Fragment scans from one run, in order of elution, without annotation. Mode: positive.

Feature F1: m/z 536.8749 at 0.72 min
74.0970,2.5%
96.9221,3.8%
98.9193,2.0%
112.8959,7.0%
114.8932,3.2%
140.0680,100.0%
141.0717,5.7%
153.9910,2.1%
156.0419,98.3%
157.0458,4.7%
158.0399,5.4%
169.9645,3.2%
169.9857,11.2%
185.9596,15.7%
201.9333,3.4%
257.1469,6.4%
271.0639,2.9%
300.9875,3.8%

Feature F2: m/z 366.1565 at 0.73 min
80.9484,3.2%
96.9222,2.2%
112.8960,3.4%
114.8933,2.8%
118.0864,1.6%
120.0033,7.3%
140.0681,51.0%
141.0719,2.0%
156.0421,15.1%
169.9857,3.0%
180.8943,1.6%
182.0788,2.4%
185.9598,1.5%
219.0829,5.4%
235.0570,1.5%
249.0753,100.0%
250.0768,8.5%
366.1543,7.4%

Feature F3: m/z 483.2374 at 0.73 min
96.9222,4.0%
112.8960,8.2%
114.8935,4.9%
120.0034,6.6%
135.9771,4.1%
140.0681,88.1%
141.0717,4.2%
156.0421,51.4%
158.0400,7.0%
169.9858,8.7%
185.9596,8.2%
201.9337,6.8%
219.0829,5.0%
249.0753,100.0%
250.0768,11.6%
257.1474,4.7%
366.1541,78.1%
367.1557,11.2%

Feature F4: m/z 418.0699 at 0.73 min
74.0970,2.3%
96.9222,5.4%
98.9193,2.0%
112.8960,8.3%
118.0864,6.2%
120.0034,2.2%
140.0681,100.0%
153.9908,3.2%
156.0420,69.8%
169.9650,2.9%
169.9857,19.4%
185.9597,16.0%
240.2320,10.4%
271.0640,17.6%
287.0377,3.5%
300.9881,3.0%
301.2849,4.3%
303.1401,3.1%

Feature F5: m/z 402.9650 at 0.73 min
74.0971,1.9%
80.9483,1.3%
96.9221,3.0%
98.9193,1.2%
112.8959,2.9%
120.0033,2.3%
140.0681,100.0%
141.0717,3.1%
153.9909,5.4%
156.0420,33.9%
169.9648,2.0%
169.9857,11.1%
198.0524,1.7%
219.0826,2.3%
235.0569,1.1%
257.1469,2.5%
271.0639,6.9%
287.0374,2.1%

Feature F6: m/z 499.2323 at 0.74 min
112.8960,4.6%
120.0033,6.4%
135.9772,5.0%
140.0681,100.0%
141.0718,4.3%
156.0421,59.5%
157.0457,3.0%
158.0400,5.4%
169.9857,10.7%
185.9598,7.3%
219.0826,4.3%
235.0568,3.4%
257.1471,12.0%
265.0708,5.8%
271.0642,3.2%
287.0379,2.7%
382.1493,21.9%
383.1507,3.6%

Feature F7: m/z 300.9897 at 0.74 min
96.9222,3.3%
112.8960,6.8%
140.0681,19.8%
141.0717,8.5%
153.9908,7.7%
156.0421,2.7%
157.0459,1.7%
158.0399,3.2%
169.9651,7.2%
169.9857,100.0%
182.0581,2.8%
182.0788,10.8%
183.0613,3.4%
183.0821,13.0%
184.0557,5.1%
184.0817,1.8%
185.9598,13.6%
240.2321,9.9%

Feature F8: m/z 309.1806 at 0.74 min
80.9484,5.4%
82.9455,4.5%
96.9222,6.4%
112.8961,3.3%
114.8935,3.7%
118.0865,35.2%
120.0034,43.1%
135.9772,11.6%
140.0682,100.0%
141.0718,3.8%
153.9910,5.3%
156.0421,9.6%
166.0839,99.1%
167.0875,3.2%
191.1137,12.8%
249.0805,3.6%
271.0641,14.6%
309.1770,7.0%

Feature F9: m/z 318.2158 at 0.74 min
80.9484,4.8%
82.9454,2.9%
96.9222,7.0%
112.8960,15.7%
120.0033,7.3%
140.0681,51.7%
141.0717,5.7%
144.1018,100.0%
156.0420,30.2%
169.9857,16.2%
170.9890,5.2%
171.9808,6.9%
175.1189,34.2%
185.9597,14.6%
186.9625,3.4%
187.9568,11.6%
201.9337,16.1%
258.1507,3.2%

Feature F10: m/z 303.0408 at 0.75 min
74.0970,1.8%
80.9484,2.8%
96.9222,2.2%
112.8959,4.4%
114.8932,2.8%
120.0033,6.7%
140.0682,25.2%
144.1019,2.2%
156.0421,100.0%
157.0458,2.8%
160.0967,1.2%
169.9858,7.1%
171.9816,4.4%
185.9597,6.5%
186.0610,3.2%
204.0715,3.4%
241.2354,2.0%
259.1501,1.8%

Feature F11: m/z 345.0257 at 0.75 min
74.0971,2.0%
96.9222,3.4%
99.0921,2.3%
118.0865,5.8%
120.0034,2.0%
129.1387,1.8%
140.0681,100.0%
141.0718,2.8%
153.9909,6.4%
156.0421,25.5%
169.9857,12.4%
179.0902,2.5%
197.1008,3.1%
198.0528,2.1%
214.0062,3.7%
227.2231,6.5%
271.0639,3.1%
287.0378,4.2%

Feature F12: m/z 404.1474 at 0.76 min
74.0970,1.4%
96.9221,1.7%
140.0681,100.0%
141.0716,5.5%
153.9911,1.3%
156.0420,42.8%
157.0457,1.9%
158.0400,2.0%
169.9653,1.2%
169.9857,21.4%
219.0827,2.4%
235.0567,1.8%
257.1470,26.7%
258.1505,1.3%
271.0639,2.8%
278.9931,1.5%
287.0376,1.1%
346.0843,1.6%

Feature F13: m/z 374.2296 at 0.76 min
96.9221,1.8%
112.8960,4.8%
118.0865,11.8%
120.0034,1.7%
140.0681,100.0%
141.0718,4.4%
156.0423,3.3%
169.9858,87.3%
185.9597,33.9%
219.0827,6.6%
227.1003,8.3%
249.0822,4.8%
257.1470,27.8%
258.1505,2.5%
265.0551,4.9%
267.0804,1.6%
285.0382,4.1%
316.9835,3.2%

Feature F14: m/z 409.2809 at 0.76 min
118.0864,100.0%
119.0899,2.4%
120.0035,2.7%
135.9771,2.9%
140.0681,30.8%
156.0420,29.4%
158.0398,3.9%
169.9857,15.6%
175.1189,37.2%
182.0787,3.2%
185.9598,5.4%
201.9336,5.3%
219.0827,9.9%
235.0566,4.2%
235.1647,2.8%
262.9979,7.3%
292.1976,6.0%
293.1109,8.4%

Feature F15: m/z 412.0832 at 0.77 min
118.0864,8.8%
134.0187,1.5%
140.0681,100.0%
141.0716,2.5%
149.9926,2.4%
156.0421,16.7%
160.0343,1.8%
164.9205,1.8%
169.9857,3.7%
176.0085,2.9%
185.9597,8.7%
249.0821,9.8%
257.1469,3.6%
265.0556,24.3%
287.0367,2.1%
287.0645,2.0%
295.1080,2.8%
303.0115,2.4%

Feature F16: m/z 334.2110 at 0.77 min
118.0865,6.9%
119.0899,2.6%
120.0034,2.7%
140.0681,23.8%
141.0718,1.9%
144.1018,3.8%
156.0421,4.3%
160.0968,100.0%
161.1005,3.1%
169.9858,2.3%
175.1189,37.9%
185.9598,3.4%
187.9569,4.2%
203.9312,2.0%
215.2227,2.0%
216.2264,3.8%
219.0826,2.4%
293.0140,2.9%

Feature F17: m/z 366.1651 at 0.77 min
74.0970,1.4%
118.0864,2.5%
120.0033,2.0%
140.0681,100.0%
141.0715,2.1%
148.0036,2.9%
156.0420,3.0%
219.0826,10.2%
235.0565,3.2%
241.0160,2.0%
249.0756,20.3%
250.0771,1.5%

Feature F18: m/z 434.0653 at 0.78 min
74.0971,1.8%
112.8961,1.3%
118.0864,1.8%
140.0681,100.0%
141.0717,2.6%
153.9910,1.1%
156.0421,59.8%
157.0457,1.4%
169.9653,1.0%
169.9857,7.9%
171.9807,1.2%
185.9597,17.7%
257.1470,4.5%
258.1501,1.1%
271.0640,6.2%
287.0377,13.0%
303.0118,2.1%

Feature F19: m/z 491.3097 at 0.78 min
112.8960,2.6%
118.0865,5.6%
140.0681,100.0%
141.0719,2.6%
156.0421,46.4%
169.9858,15.5%
185.9598,8.9%
214.0061,3.8%
219.0826,2.8%
235.0568,4.2%
257.1471,19.7%
271.0638,4.7%
287.0378,21.5%
316.9840,3.2%
344.0569,2.7%
361.0045,7.1%
366.1486,7.4%
382.1247,2.9%

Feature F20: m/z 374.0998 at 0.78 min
84.0813,1.4%
112.8960,1.2%
118.0864,13.1%
140.0681,34.8%
141.0716,1.6%
160.0343,1.4%
169.9857,100.0%
185.9597,7.2%
219.0827,1.7%
227.1001,14.6%
249.0822,8.3%
257.1470,7.9%
259.0228,1.4%
265.0555,9.7%
267.0803,2.7%
283.0551,2.6%
285.0384,5.9%
303.0480,2.1%

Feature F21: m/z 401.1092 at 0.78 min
127.0325,79.1%
128.0407,8.3%
140.0681,86.4%
153.9908,5.0%
156.0420,7.4%
156.0588,9.7%
168.0767,100.0%
169.0805,3.2%
170.0923,15.2%
175.1189,5.1%
179.0902,8.3%
197.1009,19.2%
200.0488,5.8%
201.0565,24.9%
202.0643,44.9%
234.0364,24.8%
271.0639,31.4%
401.1059,61.9%

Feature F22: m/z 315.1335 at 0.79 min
59.0612,2.6%
74.0970,1.5%
140.0681,100.0%
141.0717,6.1%
156.0421,55.1%
157.0456,1.4%
166.0018,1.4%
169.9856,2.8%
184.0121,5.7%
198.0526,52.6%
199.0559,1.8%
216.1232,1.3%
219.0828,1.8%
257.0114,9.3%
257.1470,18.2%
272.1456,2.9%
273.1479,1.5%
275.0219,7.3%

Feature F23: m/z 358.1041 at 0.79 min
118.0864,6.2%
134.0188,12.5%
138.0525,3.1%
140.0681,6.6%
143.0939,2.9%
144.1018,8.9%
160.0344,14.4%
169.9859,7.6%
215.2228,2.6%
216.1229,3.0%
232.0554,2.6%
241.1169,3.1%
241.1544,8.5%
243.0257,6.8%
249.0818,100.0%
250.0852,3.4%
267.0799,18.5%
269.0414,17.8%

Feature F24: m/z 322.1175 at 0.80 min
60.0564,3.9%
118.0864,55.3%
127.0325,11.5%
140.0681,11.4%
156.0420,3.9%
168.0767,2.4%
175.1189,100.0%
176.1231,3.0%
179.0903,2.7%
191.0764,3.0%
192.0241,6.2%
197.1007,5.1%
202.0644,3.5%
214.0061,44.5%
234.0365,2.7%
262.0720,3.2%
278.9631,3.6%
287.0380,2.7%

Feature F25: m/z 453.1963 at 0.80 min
118.0864,1.9%
134.0189,7.6%
140.0682,4.4%
156.0422,2.0%
160.0344,10.3%
169.9857,2.0%
214.0058,1.6%
227.1001,5.9%
232.0554,1.8%
249.0821,100.0%
250.0858,4.6%
267.0799,10.2%
271.0635,1.7%
306.1034,5.6%
323.0131,3.7%
338.1172,2.5%
344.1661,2.0%
364.1330,3.0%

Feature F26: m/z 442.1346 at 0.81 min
59.0611,41.0%
71.0610,9.5%
127.0325,33.8%
139.0323,14.8%
140.0403,10.1%
140.0681,33.3%
156.0420,13.3%
156.0589,21.3%
166.0434,9.0%
168.0766,8.2%
169.9858,48.3%
175.1190,11.8%
185.9600,10.4%
197.0855,100.0%
198.0918,7.5%
202.0644,36.7%
241.0753,11.6%
287.0377,8.5%

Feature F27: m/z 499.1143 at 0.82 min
116.0708,5.8%
140.0681,23.0%
156.0422,8.0%
169.9858,100.0%
175.1191,6.2%
185.9600,4.5%
205.1183,5.9%
227.1002,23.6%
249.0823,19.4%
250.0858,5.1%
263.0566,5.0%
265.0566,3.9%
271.0636,8.7%
285.0365,8.8%
301.0136,5.7%
352.1043,8.9%
374.0847,12.8%
390.0590,8.6%

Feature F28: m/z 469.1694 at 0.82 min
110.0274,3.1%
118.0865,1.9%
140.0681,11.4%
149.9927,6.0%
169.9857,2.4%
175.1191,5.8%
176.0084,6.5%
214.0062,1.9%
243.0740,2.4%
249.0818,2.3%
265.0561,100.0%
266.0599,4.1%
283.0555,16.7%
322.0770,3.5%
323.0128,4.8%
338.2075,2.7%
360.0870,3.0%
380.1097,3.6%

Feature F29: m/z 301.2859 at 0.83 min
120.0808,1.6%
140.0681,1.5%
153.9908,6.5%
169.9649,4.7%
169.9857,36.3%
171.9888,1.9%
174.0136,2.7%
192.0242,37.1%
193.0281,1.6%
240.2321,100.0%
241.2353,7.4%
242.0165,1.8%
243.0119,1.8%
243.0645,2.1%
245.0985,1.8%
261.0756,11.1%
283.0212,4.4%
301.2846,3.8%

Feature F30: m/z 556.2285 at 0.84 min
70.0656,3.7%
116.0708,4.9%
140.0682,3.1%
156.0419,4.7%
169.9859,3.2%
175.1191,2.1%
205.1182,12.1%
227.1001,100.0%
228.1035,3.6%
261.0761,3.1%
263.0546,4.9%
271.0641,2.3%
316.1348,2.4%
342.1507,7.7%
352.1023,10.8%
431.1995,15.3%
432.2012,2.2%
447.1760,2.9%

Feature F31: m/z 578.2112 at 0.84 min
116.0708,3.7%
140.0680,2.7%
156.0419,3.5%
169.9857,100.0%
205.1182,4.7%
227.1001,22.8%
249.0824,17.4%
267.0797,3.8%
271.0636,4.7%
285.0364,9.1%
303.0463,3.5%
338.1157,3.1%
364.1326,7.2%
374.0844,23.2%
445.2197,5.6%
453.1807,13.1%
469.1570,2.8%
471.1781,3.6%

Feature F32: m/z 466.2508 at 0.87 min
70.0660,13.4%
116.0713,80.8%
129.1026,4.6%
160.0350,4.1%
205.1190,100.0%
206.1234,4.9%
227.1010,9.9%
249.0845,4.6%
262.1397,5.0%
263.0985,8.6%
267.0807,5.1%
268.0114,6.9%
269.0428,12.0%
285.9848,6.5%
300.9840,3.7%
358.0904,23.2%
376.0886,5.4%
396.0607,3.7%

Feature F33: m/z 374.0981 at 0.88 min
84.0817,22.3%
129.1029,7.2%
169.9865,100.0%
202.0650,5.0%
227.1031,15.1%
241.0161,4.0%
245.0991,51.0%
249.0838,8.9%
259.0786,4.8%
263.1096,20.3%
265.0584,12.3%
267.0813,5.0%
283.0566,7.1%
285.0381,7.6%
285.0939,32.3%
303.1047,6.6%
356.1314,8.2%
374.1008,7.7%

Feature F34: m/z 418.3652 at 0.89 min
70.0660,1.1%
118.0870,60.0%
119.0906,1.4%
127.0332,2.5%
130.0504,1.1%
148.0611,2.7%
175.1195,1.1%
202.0652,1.5%
227.1007,1.1%
228.1040,1.2%
240.2331,100.0%
241.2365,7.5%
271.0285,10.7%
271.0647,10.9%
271.9590,1.6%
293.0100,2.3%
301.2859,41.4%
302.2896,3.6%

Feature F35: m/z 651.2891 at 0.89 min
59.0613,5.1%
70.0661,14.5%
72.0818,5.3%
116.0712,28.9%
175.1197,28.3%
185.9605,4.8%
205.1190,42.3%
206.1226,6.2%
227.1020,7.9%
243.0659,13.4%
261.0767,70.7%
279.0881,9.4%
287.0924,8.8%
321.0706,5.4%
332.1123,10.9%
358.1299,56.4%
447.1791,100.0%
448.1817,6.6%

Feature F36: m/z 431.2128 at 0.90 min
70.0657,3.2%
112.0372,1.8%
116.0708,32.4%
138.0526,6.2%
198.0877,1.6%
205.1183,47.2%
206.1223,2.2%
210.0736,2.7%
227.1004,100.0%
228.1040,5.0%
245.0981,15.3%
246.1006,1.8%
263.1088,3.7%
271.1138,9.7%
289.1278,1.9%
316.1347,5.1%
342.1507,14.2%
343.1542,2.0%

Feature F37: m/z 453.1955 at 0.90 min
70.0658,3.7%
84.0813,4.0%
116.0709,3.4%
126.0316,10.0%
129.1023,2.4%
134.0190,6.7%
159.1129,6.2%
160.0345,9.7%
184.0734,3.3%
205.1184,4.4%
227.1003,10.6%
249.0475,4.0%
249.0824,100.0%
250.0863,4.6%
267.0800,18.9%
275.0848,2.4%
338.1176,3.2%
364.1327,5.3%

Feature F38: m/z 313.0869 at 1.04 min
70.0663,7.2%
84.0813,4.1%
127.0327,3.8%
159.1128,7.7%
183.0439,4.1%
193.0811,5.0%
209.0763,4.9%
210.0962,3.3%
211.0919,64.9%
212.0937,4.1%
221.0259,8.9%
237.0715,8.3%
239.0365,10.8%
255.0815,8.1%
267.0315,100.0%
268.0350,5.3%
289.9179,3.0%
299.0614,4.0%

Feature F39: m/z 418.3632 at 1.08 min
70.0657,1.5%
84.0814,1.1%
118.0864,64.4%
119.0899,1.7%
127.0325,2.7%
129.1021,1.3%
148.0604,3.6%
184.0733,2.5%
202.0645,1.6%
240.2320,100.0%
241.2356,7.2%
271.0273,11.8%
284.9885,1.0%
301.2847,39.9%
302.2874,4.1%

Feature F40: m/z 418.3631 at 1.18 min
70.0658,1.6%
84.0813,1.1%
86.0970,1.4%
110.0713,1.1%
118.0864,61.0%
119.0900,1.4%
127.0325,2.6%
129.1020,1.0%
148.0604,3.4%
184.0733,4.5%
202.0645,1.4%
240.2321,100.0%
241.2354,8.2%
271.0274,12.0%
284.9882,1.6%
301.2847,40.8%
302.2871,3.7%
406.8725,1.3%

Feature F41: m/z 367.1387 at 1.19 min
59.0499,21.8%
59.0611,2.9%
70.0658,3.0%
86.0969,2.7%
104.1073,36.0%
117.0912,4.1%
127.0325,10.4%
145.0606,2.6%
184.0733,100.0%
187.0528,6.1%
199.0714,3.8%
202.0643,4.8%
221.0048,26.0%
234.0361,3.0%
246.0365,8.2%
267.0321,2.8%
269.0286,27.1%
270.0300,3.9%

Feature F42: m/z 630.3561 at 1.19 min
59.0498,3.5%
70.0657,5.1%
86.0970,4.0%
104.1074,1.7%
116.0707,4.7%
175.1197,1.3%
184.0730,10.1%
185.0382,1.5%
200.9318,1.0%
202.0644,100.0%
203.0674,4.7%
205.1190,4.8%
347.0252,1.3%
382.9832,3.0%
426.1327,1.3%
426.9904,1.1%
573.8943,1.0%

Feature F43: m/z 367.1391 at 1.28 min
57.0343,1.4%
59.0499,14.2%
86.0970,2.7%
104.1074,35.5%
117.0914,2.4%
127.0326,7.2%
135.0045,1.7%
184.0734,100.0%
185.0772,2.2%
187.0529,3.0%
199.0713,2.4%
202.0645,3.5%
221.0051,16.5%
234.0365,2.0%
241.0341,1.6%
246.0367,4.8%
269.0286,17.7%
270.0303,2.5%

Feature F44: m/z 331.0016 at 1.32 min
84.0813,3.9%
98.9845,100.0%
100.9888,2.6%
104.1075,1.7%
116.9949,2.3%
118.0864,8.6%
127.0327,2.1%
174.9920,5.1%
176.9890,8.2%
184.0733,4.8%
214.1301,2.1%
215.9653,3.1%
258.8765,2.5%
268.2634,4.1%
269.2667,30.4%
270.2700,2.9%
271.0274,4.1%
302.8668,3.5%

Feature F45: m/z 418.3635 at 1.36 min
70.0656,2.1%
86.0968,2.6%
104.1074,1.4%
118.0864,58.9%
127.0322,2.2%
148.0603,2.5%
149.0230,1.5%
184.0732,10.4%
202.0644,1.9%
240.2320,100.0%
241.2353,7.0%
271.0277,7.9%
301.2846,39.9%
302.2863,2.9%
406.8725,1.8%

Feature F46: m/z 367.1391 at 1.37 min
59.0499,12.9%
70.0656,1.4%
86.0969,2.2%
104.1073,35.3%
117.0911,2.2%
127.0325,5.6%
184.0732,100.0%
185.0769,2.0%
187.0526,1.3%
198.0889,1.3%
199.0715,1.5%
202.0641,2.5%
221.0048,11.9%
234.0367,1.5%
246.0365,3.8%
267.0315,1.3%
269.0284,14.5%
270.0302,1.8%

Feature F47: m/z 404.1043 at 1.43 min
127.0325,58.5%
128.0354,6.2%
129.0283,45.4%
156.0589,5.9%
158.0546,5.4%
168.0766,100.0%
169.0806,19.4%
170.0809,5.0%
170.0925,12.7%
200.0489,3.6%
201.0565,13.4%
202.0640,26.9%
203.0524,9.3%
203.0672,5.1%
204.0594,20.5%
236.0320,20.4%
271.0274,5.9%
404.1049,21.6%

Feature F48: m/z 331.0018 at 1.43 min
84.0812,2.9%
98.9846,100.0%
100.9886,2.3%
116.9948,2.4%
118.0864,4.5%
127.0326,1.8%
174.9921,4.6%
176.9892,8.1%
184.0733,4.7%
210.0550,1.4%
215.9664,2.4%
258.8765,3.2%
268.2637,4.3%
269.2667,34.1%
270.2693,2.9%
271.0284,2.7%
289.9185,1.3%
302.8668,4.0%

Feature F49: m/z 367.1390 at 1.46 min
59.0499,11.9%
86.0969,2.1%
104.1073,35.4%
117.0911,1.9%
127.0325,4.5%
184.0733,100.0%
185.0772,2.3%
198.0887,1.6%
202.0646,2.2%
221.0048,10.5%
234.0364,1.4%
246.0367,3.5%
267.0324,1.4%
269.0286,13.1%
270.0308,1.7%
272.8732,1.2%
273.0053,1.5%
287.0213,1.2%

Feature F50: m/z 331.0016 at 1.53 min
84.0814,2.2%
98.9846,100.0%
100.9890,2.2%
116.9950,2.2%
118.0864,3.3%
127.0324,1.6%
174.9922,4.5%
176.9890,8.0%
184.0734,4.7%
210.0564,2.0%
215.9652,1.4%
258.8770,3.3%
268.2633,4.9%
269.2668,32.2%
270.2699,3.9%
271.0278,2.3%
284.8569,1.3%
302.8663,3.6%

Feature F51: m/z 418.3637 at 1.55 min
66.9114,3.5%
66.9152,1.6%
84.0814,4.3%
86.0969,4.2%
104.1074,3.7%
118.0865,59.3%
127.0324,2.3%
148.0603,3.3%
184.0732,14.1%
240.2321,100.0%
241.2354,7.9%
262.2155,7.4%
271.0272,5.8%
301.2848,40.0%
302.2884,2.8%
331.2745,3.3%
333.2898,4.3%
406.8735,3.6%

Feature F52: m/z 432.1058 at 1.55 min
66.9279,4.7%
84.0813,2.1%
86.0969,5.7%
91.0578,1.9%
98.9845,7.5%
104.1073,2.6%
120.0812,3.5%
127.0326,8.1%
148.0604,2.3%
168.0770,2.8%
184.0733,100.0%
185.0770,4.5%
198.0874,2.2%
200.0491,4.8%
202.0651,3.6%
239.0010,2.7%
289.1287,6.3%
414.1783,3.3%

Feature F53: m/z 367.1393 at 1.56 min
59.0499,13.2%
86.0971,2.0%
104.1074,36.5%
117.0915,2.3%
127.0326,4.4%
184.0734,100.0%
185.0771,2.1%
198.0892,1.2%
199.0717,1.4%
202.0642,1.7%
221.0050,9.1%
234.0368,1.2%
246.0368,3.3%
269.0287,11.1%
270.0300,1.9%
272.8741,1.2%
273.0059,1.6%
287.0213,1.5%

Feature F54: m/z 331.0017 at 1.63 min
84.0813,2.3%
98.9845,100.0%
100.9888,2.3%
104.1072,1.3%
116.9951,2.1%
118.0864,2.3%
174.9922,4.4%
176.9891,8.6%
184.0731,4.4%
210.0560,1.9%
215.9661,1.3%
258.8771,5.1%
268.2635,5.8%
269.2666,38.5%
270.2694,3.8%
271.0262,1.7%
284.8573,1.6%
302.8668,4.8%

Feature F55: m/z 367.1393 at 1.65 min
59.0499,13.4%
86.0968,1.6%
104.1073,35.0%
117.0912,2.7%
127.0326,3.9%
184.0732,100.0%
185.0764,2.0%
198.0888,1.1%
199.0708,1.4%
202.0645,1.8%
221.0049,9.0%
246.0366,3.2%
267.0320,1.4%
269.0284,10.9%
270.0301,1.5%
272.8738,1.4%
273.0051,1.7%
287.0218,1.8%

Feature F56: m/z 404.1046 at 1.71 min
98.9845,3.9%
127.0325,58.8%
128.0358,7.8%
129.0282,46.9%
156.0590,6.0%
158.0548,5.0%
168.0766,100.0%
169.0804,20.5%
170.0806,5.1%
170.0924,11.1%
184.0732,4.3%
201.0564,13.8%
202.0642,26.0%
203.0499,9.8%
203.0671,5.4%
204.0593,21.5%
236.0319,21.8%
404.1053,20.7%

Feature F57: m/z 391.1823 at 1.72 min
57.0706,11.9%
71.0861,16.4%
128.0706,4.5%
149.0232,100.0%
150.0267,2.3%
167.0338,9.3%
173.0921,2.6%
184.0736,1.6%
191.1025,3.7%
199.1074,1.8%
262.1396,2.2%

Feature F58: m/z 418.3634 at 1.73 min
70.0656,3.5%
84.0813,1.2%
86.0966,3.6%
104.1072,4.2%
118.0865,57.8%
127.0325,4.4%
148.0603,1.4%
149.0232,3.6%
184.0731,17.1%
202.0646,1.6%
240.2321,100.0%
241.2361,7.2%
271.0274,6.1%
301.2847,38.1%
302.2887,3.9%
372.8664,1.7%
390.8785,1.4%
406.8734,5.7%

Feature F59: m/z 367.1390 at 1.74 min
57.0344,1.2%
59.0499,14.6%
86.0970,2.0%
101.0600,1.3%
104.1073,35.7%
117.0912,2.5%
127.0325,3.8%
184.0732,100.0%
185.0771,2.2%
198.0887,1.5%
202.0646,1.6%
221.0047,9.8%
246.0362,2.9%
269.0286,9.9%
270.0309,1.4%
272.8737,1.3%
273.0055,1.8%
287.0211,1.9%

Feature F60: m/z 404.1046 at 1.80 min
127.0326,57.7%
128.0351,6.6%
129.0283,47.5%
130.0355,4.1%
156.0589,6.9%
158.0549,5.2%
168.0767,100.0%
169.0805,18.8%
170.0788,5.1%
170.0936,13.7%
171.0965,4.3%
201.0567,11.9%
202.0642,26.5%
203.0504,11.2%
203.0674,5.5%
204.0596,21.7%
236.0320,22.2%
404.1058,23.3%

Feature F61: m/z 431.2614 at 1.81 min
72.0813,1.8%
84.0814,2.2%
86.0968,4.8%
91.0580,2.3%
98.9846,28.7%
104.1074,3.5%
120.0812,1.4%
127.0323,4.5%
148.0604,2.1%
184.0733,100.0%
185.0775,2.0%
198.0889,2.2%
202.0638,1.7%
208.9532,2.1%
210.9501,1.7%
289.1299,4.1%
361.0283,1.7%
431.2623,98.0%

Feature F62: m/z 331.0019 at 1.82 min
84.0814,1.7%
98.9846,100.0%
100.9887,2.7%
116.9950,2.3%
174.9921,5.1%
176.9891,8.0%
184.0731,2.4%
210.0564,2.2%
210.1851,13.7%
251.1465,2.8%
258.8772,3.6%
268.1730,4.6%
268.2634,4.9%
269.2667,36.7%
270.2695,3.6%
286.1821,3.0%
302.8670,5.0%
314.1785,3.8%

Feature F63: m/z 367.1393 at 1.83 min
57.0344,1.2%
59.0499,15.2%
66.9301,1.3%
86.0969,2.0%
104.1073,36.2%
117.0912,3.1%
127.0325,4.2%
184.0733,100.0%
185.0772,1.6%
202.0644,2.3%
221.0049,8.9%
234.0363,1.3%
246.0364,3.6%
269.0287,11.1%
270.0303,1.2%
272.8733,2.0%
273.0052,1.7%
287.0226,1.9%

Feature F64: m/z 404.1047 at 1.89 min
98.9850,4.3%
127.0326,59.2%
128.0348,5.4%
129.0283,43.0%
156.0590,5.0%
158.0547,5.4%
168.0767,100.0%
169.0805,19.8%
170.0811,3.5%
170.0935,14.5%
184.0731,4.4%
201.0568,12.4%
202.0643,24.1%
203.0503,9.1%
203.0702,6.7%
204.0592,18.9%
236.0319,19.2%
404.1048,18.8%

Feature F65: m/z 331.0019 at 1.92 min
98.9845,100.0%
100.9889,2.3%
116.9951,2.3%
174.9920,4.9%
176.9891,8.1%
184.0735,3.1%
210.0559,2.3%
210.1851,19.6%
251.1463,4.2%
258.8772,4.7%
268.1728,6.4%
268.2634,5.9%
269.2666,40.9%
270.2697,4.4%
284.8565,2.1%
286.1829,4.9%
302.8667,6.1%
314.1777,6.7%

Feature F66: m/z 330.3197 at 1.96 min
98.9846,100.0%
100.9888,2.1%
116.9951,2.3%
174.9921,5.7%
176.9890,8.1%
184.0735,2.6%
210.1852,11.2%
251.1453,2.5%
258.8770,4.6%
268.1725,3.5%
268.2634,61.7%
269.2668,47.6%
270.2704,2.0%
271.0278,2.0%
284.8575,2.1%
286.1834,2.9%
302.8674,5.0%
314.1787,3.9%

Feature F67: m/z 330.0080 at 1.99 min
98.9846,91.8%
100.9887,1.3%
116.9951,1.7%
174.9923,6.5%
176.9888,4.2%
184.0734,1.0%
210.1848,2.8%
229.1054,1.3%
258.8774,1.2%
268.2634,100.0%
269.2668,19.8%
302.8680,1.8%

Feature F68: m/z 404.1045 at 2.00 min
98.9846,5.0%
127.0325,54.7%
128.0347,6.1%
129.0283,40.5%
156.0591,5.2%
158.0552,4.6%
168.0767,100.0%
169.0804,17.0%
170.0790,4.5%
170.0936,12.7%
184.0731,4.7%
201.0566,13.2%
202.0643,24.9%
203.0504,10.8%
203.0673,4.9%
204.0594,20.7%
236.0320,18.9%
404.1057,18.1%

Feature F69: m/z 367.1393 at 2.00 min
59.0499,11.7%
86.0969,2.4%
101.0602,1.5%
104.1073,32.7%
117.0912,2.1%
127.0324,4.7%
184.0733,100.0%
185.0769,2.3%
198.0889,1.5%
199.0714,1.5%
202.0652,2.0%
221.0048,10.3%
246.0364,4.7%
269.0283,12.2%
270.0305,1.8%
272.8735,2.4%
273.0053,2.2%
287.0228,2.3%

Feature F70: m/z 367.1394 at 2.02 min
59.0499,12.5%
86.0969,2.5%
101.0600,1.8%
104.1073,33.3%
117.0913,2.9%
127.0326,4.4%
184.0733,100.0%
185.0767,2.4%
199.0711,1.8%
202.0648,2.4%
221.0048,11.6%
246.0369,3.7%
267.0328,1.7%
269.0286,12.8%
270.0302,1.6%
272.8739,3.2%
273.0054,2.2%
287.0217,3.0%

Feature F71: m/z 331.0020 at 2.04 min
98.9846,100.0%
100.9888,2.1%
116.9949,2.1%
174.9921,4.5%
176.9890,8.6%
184.0736,1.5%
210.0564,2.0%
210.1851,15.1%
251.1461,2.8%
258.8770,4.8%
268.1725,4.8%
268.2629,5.2%
269.2666,38.3%
270.2697,4.1%
285.1992,1.8%
286.1822,3.0%
302.8666,5.8%
314.1780,5.4%

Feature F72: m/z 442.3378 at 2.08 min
57.0343,7.6%
59.0499,100.0%
66.8805,14.8%
70.0658,3.2%
84.0812,2.8%
104.1071,3.0%
115.0757,2.2%
117.0911,29.0%
127.0323,14.7%
139.0323,2.5%
168.0767,2.2%
175.1330,7.5%
184.0735,30.8%
197.0853,14.3%
202.0649,10.2%
263.9985,2.3%
283.9842,2.5%
340.9614,2.7%

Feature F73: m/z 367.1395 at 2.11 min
57.0343,2.3%
59.0499,26.2%
86.0969,2.1%
101.0601,1.7%
104.1074,34.2%
117.0913,4.0%
127.0325,5.4%
184.0733,100.0%
185.0769,2.0%
199.0713,1.8%
202.0644,2.5%
221.0049,12.0%
246.0363,3.7%
269.0285,13.4%
270.0307,2.2%
272.8742,3.5%
273.0055,2.9%
287.0216,2.6%

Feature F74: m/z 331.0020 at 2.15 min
98.9846,100.0%
100.9887,2.2%
116.9948,2.3%
174.9921,4.7%
176.9890,7.4%
184.0733,2.1%
210.0559,1.7%
210.1850,10.8%
251.1457,2.2%
258.8765,5.3%
268.1726,3.1%
268.2632,5.2%
269.2666,38.9%
270.2700,3.9%
284.8558,1.7%
286.1826,2.5%
302.8667,5.4%
314.1778,3.1%

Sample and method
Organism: Bathymodiolus childressi
Mass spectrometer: Q Exactive
Preparation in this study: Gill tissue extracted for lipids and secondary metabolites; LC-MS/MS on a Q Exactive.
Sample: material: gill tissue
Data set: Bathymodiolus comp
